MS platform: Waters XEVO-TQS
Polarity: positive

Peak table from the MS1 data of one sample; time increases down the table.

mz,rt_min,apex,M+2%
125.788,19.53,4.1e6,-
212.071,19.53,4.0e6,-
194.917,19.53,4.0e6,-
124.572,19.53,3.9e6,-
113.755,19.58,4.0e6,-
311.476,19.58,3.7e6,-
294.898,19.63,4.1e6,-
192.869,19.63,3.9e6,-
148.703,19.63,3.8e6,-
149.151,19.69,4.2e6,-
192.997,19.74,4.3e6,-
171.042,19.74,4.2e6,-
194.853,19.74,4.2e6,-
146.207,19.74,4.2e6,-
275.824,19.74,3.5e6,-
114.139,19.79,4.5e6,-
166.754,19.79,4.3e6,-
117.851,19.79,4.1e6,-
148.831,19.85,4.5e6,-
314.165,19.85,3.8e6,-
146.079,19.85,3.7e6,-
170.914,19.90,4.4e6,-
226.985,19.90,4.2e6,-
184.868,19.90,3.6e6,-
167.074,19.95,4.2e6,-
363.771,20.00,4.6e6,-
313.781,20.00,4.4e6,-
171.170,20.00,4.3e6,-
163.105,20.00,3.6e6,-
114.075,20.06,4.4e6,-
170.978,20.06,4.3e6,-
359.739,20.11,4.6e6,-
276.080,20.11,3.4e6,-
153.120,20.16,3.6e6,-
211.943,20.27,4.4e6,-
171.106,20.27,4.0e6,-
167.010,20.32,4.5e6,-
127.004,20.32,4.5e6,-
191.077,20.37,4.5e6,-
148.895,20.37,4.5e6,-
192.869,20.37,3.8e6,-
279.344,20.37,3.7e6,-
152.032,20.37,3.6e6,-
151.904,20.37,3.4e6,-
126.940,20.43,4.6e6,-
279.856,20.43,4.0e6,-
184.804,20.48,4.6e6,-
208.871,20.48,4.0e6,-
209.703,20.53,4.6e6,-
171.042,20.53,3.8e6,-
149.087,20.58,4.5e6,-
206.823,20.58,4.1e6,-
337.080,20.58,3.9e6,-
144.415,20.58,3.8e6,-
193.061,20.58,3.8e6,-
127.196,20.64,3.8e6,-
206.631,20.74,4.2e6,-
167.202,20.74,3.7e6,-
114.011,20.74,3.7e6,-
313.845,20.79,4.3e6,-
209.767,20.79,4.2e6,-
145.631,20.79,3.4e6,-
191.141,20.85,4.4e6,-
153.952,20.90,4.5e6,-
59.028,20.90,4.5e6,-
363.707,20.90,4.1e6,-
252.909,20.90,4.0e6,-
140.830,20.90,4.0e6,-
166.882,20.95,4.1e6,-
364.219,20.95,4.1e6,-
313.077,21.01,4.5e6,-
114.203,21.01,4.1e6,-
228.266,21.06,4.6e6,-
184.868,21.06,4.5e6,-
363.643,21.06,4.3e6,-
304.883,21.06,3.6e6,-
195.109,21.16,3.8e6,-
97.625,21.16,3.8e6,-
206.887,21.22,4.4e6,-
194.981,21.22,4.0e6,-
337.080,21.32,4.5e6,-
168.034,21.32,4.2e6,-
126.044,21.37,4.4e6,-
167.842,21.37,4.3e6,-
140.702,21.43,4.4e6,-
294.962,21.48,4.5e6,-
60.180,21.53,4.5e6,-
363.771,21.64,4.1e6,-
252.717,21.69,4.6e6,-
336.952,21.69,4.2e6,-
166.882,21.90,4.6e6,-
209.767,21.90,4.6e6,-
304.115,21.95,4.5e6,-
165.537,22.01,4.4e6,-
146.143,22.06,4.6e6,-
208.871,22.17,3.9e6,-
185.252,22.27,4.5e6,-
363.899,22.32,4.4e6,-
359.867,22.53,4.7e6,-
203.622,22.59,4.6e6,-
142.943,22.59,4.2e6,-
146.143,22.69,4.6e6,-
165.281,22.75,4.2e6,-
274.800,22.90,4.3e6,-
309.492,23.06,4.6e6,-
210.087,23.06,4.5e6,-
164.001,23.27,4.7e6,-
216.616,23.38,4.5e6,-
253.229,23.38,4.1e6,-
332.791,23.43,4.5e6,-
142.750,23.43,4.5e6,-
145.695,23.48,4.5e6,-
252.461,23.54,4.3e6,-
156.832,23.75,4.6e6,-
312.436,23.80,4.1e6,-
326.902,23.80,4.1e6,-
60.052,23.91,4.3e6,-
204.967,23.91,4.0e6,-
186.596,23.96,4.2e6,-
278.640,23.96,4.1e6,-
345.017,23.96,4.1e6,-
306.612,24.06,4.6e6,-
333.175,24.12,4.5e6,-
141.406,24.17,4.3e6,-
196.005,24.17,4.0e6,-
206.823,24.22,4.3e6,-
196.069,24.27,4.4e6,-
195.941,24.33,4.0e6,-
125.020,24.33,4.0e6,-
161.889,24.33,3.9e6,-
304.819,24.38,4.1e6,-
209.895,24.38,3.8e6,-
167.778,24.43,3.9e6,-
228.330,24.49,4.0e6,-
209.767,24.49,3.6e6,-
337.144,24.64,4.0e6,-
